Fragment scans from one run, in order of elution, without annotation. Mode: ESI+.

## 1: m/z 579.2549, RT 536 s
{171.0345, 171}
{197.0490, 287}
{297.1966, 235}
{304.9976, 168}
{335.1550, 499}
{357.0559, 164}
{365.1400, 1000}
{367.1577, 252}
{375.0914, 439}
{383.0983, 239}
{392.8719, 232}
{393.1198, 450}
{393.9769, 241}
{517.1463, 177}
{560.2611, 254}
{560.7117, 246}
{561.1799, 726}
{562.1278, 484}

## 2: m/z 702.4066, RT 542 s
{257.2108, 51}
{283.1588, 32}
{340.0907, 86}
{423.0367, 78}
{424.0545, 55}
{446.1339, 32}
{472.2564, 86}
{473.2258, 213}
{474.2815, 38}
{490.2171, 1000}
{491.2220, 284}
{684.3162, 66}

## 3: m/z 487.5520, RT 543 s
{187.0475, 278}
{188.0272, 99}
{199.1350, 97}
{205.0184, 190}
{255.1719, 155}
{281.1410, 177}
{382.1517, 107}
{412.2626, 105}
{427.2390, 118}
{428.2396, 379}
{430.0992, 122}
{452.2528, 155}
{453.2175, 115}
{459.2295, 215}
{468.2203, 898}
{469.2184, 636}
{470.2339, 1000}
{471.1882, 298}

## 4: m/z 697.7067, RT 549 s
{403.0574, 170}
{404.0577, 33}
{404.9986, 48}
{421.0906, 1000}
{422.0682, 203}
{423.0600, 266}
{485.1344, 86}
{637.1745, 324}
{638.1428, 103}
{639.1032, 125}
{661.2303, 55}
{669.2272, 55}

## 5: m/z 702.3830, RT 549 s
{257.1702, 66}
{423.0295, 66}
{424.1331, 67}
{446.1827, 45}
{472.2298, 67}
{473.1945, 205}
{474.2569, 65}
{488.2352, 35}
{490.2429, 1000}
{491.2524, 271}
{640.2098, 59}
{672.1800, 37}
{682.2565, 58}
{683.2063, 68}
{684.2792, 136}
{685.3283, 53}

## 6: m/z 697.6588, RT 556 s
{403.0436, 146}
{405.0161, 102}
{421.0683, 933}
{422.0349, 139}
{422.9735, 161}
{433.0244, 56}
{485.1823, 81}
{609.1740, 70}
{610.2814, 61}
{637.1525, 1000}
{638.1583, 425}
{639.1788, 503}
{661.2783, 55}
{669.1420, 75}
{678.2384, 103}
{679.3075, 146}
{680.0612, 69}
{680.2411, 58}

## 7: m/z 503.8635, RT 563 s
{255.1291, 72}
{348.0588, 55}
{360.0530, 50}
{396.1913, 60}
{425.2844, 51}
{440.1911, 48}
{441.1668, 56}
{443.2018, 71}
{458.2653, 59}
{466.1536, 59}
{467.2000, 222}
{468.1725, 253}
{469.2205, 137}
{472.1946, 74}
{484.1957, 1000}
{485.1714, 385}
{486.2128, 551}
{487.1942, 279}

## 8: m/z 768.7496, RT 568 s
{223.1368, 63}
{251.0943, 85}
{253.1379, 80}
{279.1078, 254}
{280.1453, 31}
{297.1294, 47}
{722.3311, 1000}
{723.3482, 521}
{724.3764, 119}
{750.4103, 31}

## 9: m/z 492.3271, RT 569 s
{161.1227, 309}
{271.1426, 429}
{279.1128, 246}
{307.0637, 261}
{329.0838, 241}
{340.1338, 347}
{341.1316, 630}
{347.1668, 308}
{401.2110, 476}
{429.2173, 331}
{447.1201, 284}
{456.2069, 298}
{457.2755, 410}
{472.2144, 364}
{473.1961, 420}
{474.2244, 1000}
{475.2015, 861}
{476.1907, 390}

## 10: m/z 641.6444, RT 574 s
{403.0515, 206}
{404.0161, 33}
{404.9985, 68}
{421.0496, 1000}
{422.0854, 193}
{423.0716, 229}
{427.1560, 44}
{429.1700, 156}
{430.1182, 37}
{431.1265, 58}
{605.1948, 99}
{606.1550, 34}
{613.1946, 58}

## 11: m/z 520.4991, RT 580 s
{184.0655, 1000}
{185.0583, 55}
{502.2869, 883}
{503.2644, 324}
{504.2698, 66}

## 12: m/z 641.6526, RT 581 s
{403.0342, 365}
{404.0040, 65}
{405.0750, 66}
{421.0833, 1000}
{422.0570, 195}
{423.0605, 280}
{429.0936, 243}
{433.0081, 79}
{557.1024, 58}
{567.1500, 63}
{569.1797, 75}
{583.1976, 76}
{584.1882, 76}
{605.2701, 170}
{613.1838, 162}
{623.1959, 208}
{624.1364, 125}
{625.2353, 65}

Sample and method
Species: Fungi
MS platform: amaZon X
Preparation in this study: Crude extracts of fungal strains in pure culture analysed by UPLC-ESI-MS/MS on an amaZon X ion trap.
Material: crude extract of pure fungal culture
Setting: root endosphere isolate
Method: UPLC-ESI-MS/MS, amaZon X
Dataset: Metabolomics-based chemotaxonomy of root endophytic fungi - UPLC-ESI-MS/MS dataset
